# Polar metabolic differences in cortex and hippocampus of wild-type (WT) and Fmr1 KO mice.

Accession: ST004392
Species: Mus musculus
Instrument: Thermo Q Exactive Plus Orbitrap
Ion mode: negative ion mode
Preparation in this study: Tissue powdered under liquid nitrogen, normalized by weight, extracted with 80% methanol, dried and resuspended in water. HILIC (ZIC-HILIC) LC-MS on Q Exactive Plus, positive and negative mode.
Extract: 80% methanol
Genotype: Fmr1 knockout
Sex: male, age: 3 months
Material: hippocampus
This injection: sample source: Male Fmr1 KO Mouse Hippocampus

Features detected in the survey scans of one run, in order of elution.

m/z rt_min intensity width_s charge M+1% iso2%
411.127 5.73 7.0e4 17 - - -
136.027 5.75 2.8e5 27 - - -
218.086 5.75 2.3e5 23 - - -
803.237 5.75 1.3e5 18 1 47 -
506.176 5.75 7.9e4 17 - - -
159.102 5.75 6.7e4 14 - - -
322.114 5.78 6.2e5 23 - - -
557.137 5.78 4.6e5 22 - - -
357.089 5.78 3.4e5 38 1 15 -
396.116 5.78 2.6e5 18 1 18 -
182.049 5.78 1.5e5 18 - - -
931.496 5.78 1.5e5 56 - - -
590.195 5.78 1.2e5 21 1 29 -
287.125 5.78 8.9e4 25 - - -
558.140 5.81 1.2e5 20 1 17 -
267.118 5.81 1.1e5 9 - - -
76.969 5.83 5.4e5 47 - - -
289.055 5.83 4.7e5 28 1 16 -
267.088 5.83 4.5e5 20 - - -
118.040 5.83 4.5e5 9 - - -
537.160 5.83 1.8e5 17 - - -
139.050 5.83 1.4e5 27 - - -
305.030 5.83 7.6e4 23 - - -
213.078 5.83 7.6e4 69 - - -
323.118 5.83 9.4e4 24 - - -
171.067 5.85 6.8e5 7 - - -
157.051 5.85 6.1e5 7 - - -
120.055 5.85 5.8e5 7 - - -
134.035 5.85 5.4e5 7 1 9 -
148.051 5.85 5.3e5 7 - - -
105.045 5.85 4.8e5 7 - - -
121.051 5.85 4.4e5 9 - - -
163.062 5.85 4.2e5 7 - - -
133.051 5.85 4.2e5 7 - - -
159.067 5.85 4.1e5 7 - - -
147.067 5.85 3.9e5 7 - - -
90.008 5.85 3.8e5 33 - - -
136.050 5.85 3.6e5 9 - - -
150.066 5.85 3.5e5 7 - - -
149.046 5.85 3.3e5 17 - - -
